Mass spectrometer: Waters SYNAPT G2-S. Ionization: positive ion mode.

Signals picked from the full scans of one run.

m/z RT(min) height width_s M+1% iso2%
700.569 12.89 3.4e2 7 - -
727.540 12.89 3.4e2 33 - -
776.623 12.89 3.2e2 25 - -
335.126 12.89 3.0e2 13 - -
414.272 12.89 3.0e2 7 - -
418.263 12.89 2.8e2 24 - -
433.363 12.89 2.7e2 7 - -
827.654 12.89 2.7e2 8 - -
304.299 12.90 8.6e2 68 - -
970.734 12.90 5.7e2 11 64 -
258.281 12.90 5.0e2 14 - -
803.657 12.90 4.6e2 9 - -
638.490 12.90 4.5e2 9 - -
512.379 12.90 3.4e2 28 - -
495.354 12.90 3.4e2 16 - -
703.490 12.90 2.8e2 9 - -
509.454 12.90 2.8e2 8 - -
902.817 12.90 2.7e2 10 - -
882.760 12.90 2.7e2 7 - -
996.754 12.93 1.6e3 11 37 21
822.749 12.93 1.1e3 15 65 -
876.798 12.93 7.5e2 18 - -
803.648 12.93 6.6e2 10 - -
836.758 12.93 6.5e2 7 - -
815.710 12.93 6.3e2 5 - -
537.486 12.93 5.8e2 17 - -
717.507 12.93 5.6e2 17 67 -
874.784 12.93 5.6e2 16 34 -
510.326 12.93 5.5e2 6 - -
782.725 12.93 5.5e2 13 - -
829.722 12.93 4.8e2 8 - -
834.755 12.93 4.7e2 41 53 -
701.530 12.93 4.6e2 25 36 -
462.291 12.93 4.6e2 26 - -
813.693 12.93 4.4e2 76 - -
535.472 12.93 4.4e2 25 - -
818.672 12.93 4.4e2 25 - -
856.686 12.93 4.2e2 25 - -
871.727 12.93 4.0e2 14 - -
827.715 12.93 3.7e2 20 - -
814.597 12.93 3.7e2 18 - -
843.667 12.93 3.7e2 7 - -
850.773 12.93 3.5e2 8 - -
867.674 12.93 3.5e2 18 50 -
898.770 12.93 3.5e2 11 - -
855.734 12.93 3.3e2 18 - -
723.628 12.93 3.2e2 11 - -
846.754 12.93 3.2e2 10 - -
903.737 12.93 3.2e2 14 - -
770.554 12.93 3.1e2 14 - -
695.635 12.93 2.9e2 20 60 -
326.376 12.93 2.9e2 14 - -
865.681 12.93 2.9e2 29 - -
458.274 12.93 2.7e2 14 - -
280.096 12.95 4.3e2 9 - -
830.665 12.95 3.7e2 15 - -
1041.788 12.95 3.6e2 17 - -
859.721 12.95 2.8e2 9 - -
726.530 12.97 4.0e2 19 - -
900.792 12.97 3.1e2 22 - -
556.441 12.97 3.0e2 34 - -
395.209 12.97 2.8e2 6 - -
816.657 12.97 2.7e2 12 - -
504.438 12.98 6.7e2 5 - -
520.410 12.98 3.8e2 4 - -
715.491 12.98 3.7e2 32 - -
787.678 12.98 3.4e2 20 - -
899.774 12.98 2.8e2 13 - -
1091.811 13.00 1.3e3 4 67 -
926.712 13.00 7.7e2 10 51 -
822.754 13.00 6.2e2 6 - -
882.689 13.00 4.9e2 6 - -
601.431 13.00 4.2e2 16 - -
131.064 13.00 3.8e2 9 - -
523.600 13.00 3.6e2 22 - -
337.104 13.00 3.5e2 18 - -
323.058 13.02 4.1e3 4 - -
1075.836 13.02 2.8e3 4 71 -
383.315 13.02 2.8e3 5 - -
952.727 13.02 1.3e3 8 60 -
908.701 13.02 5.6e2 7 79 -
345.040 13.02 5.4e2 4 - -
814.580 13.02 4.3e2 7 - -
430.390 13.02 3.4e2 5 - -
967.722 13.02 2.8e2 5 - -
792.589 13.04 4.5e3 6 49 14
818.605 13.04 1.0e3 9 76 -
163.037 13.04 5.6e2 7 - -
187.145 13.04 4.7e2 13 - -
172.094 13.04 4.6e2 5 - -
561.361 13.04 3.4e2 26 - -
150.113 13.05 6.7e2 4 - -
621.363 13.05 4.1e2 11 - -
665.384 13.05 3.0e2 5 - -
268.264 13.05 2.8e2 5 - -
770.566 13.05 2.7e2 20 - -
255.219 13.07 3.2e3 4 - -
124.088 13.07 1.3e3 9 - -
194.118 13.07 9.7e2 3 - -
165.113 13.07 6.2e2 5 - -
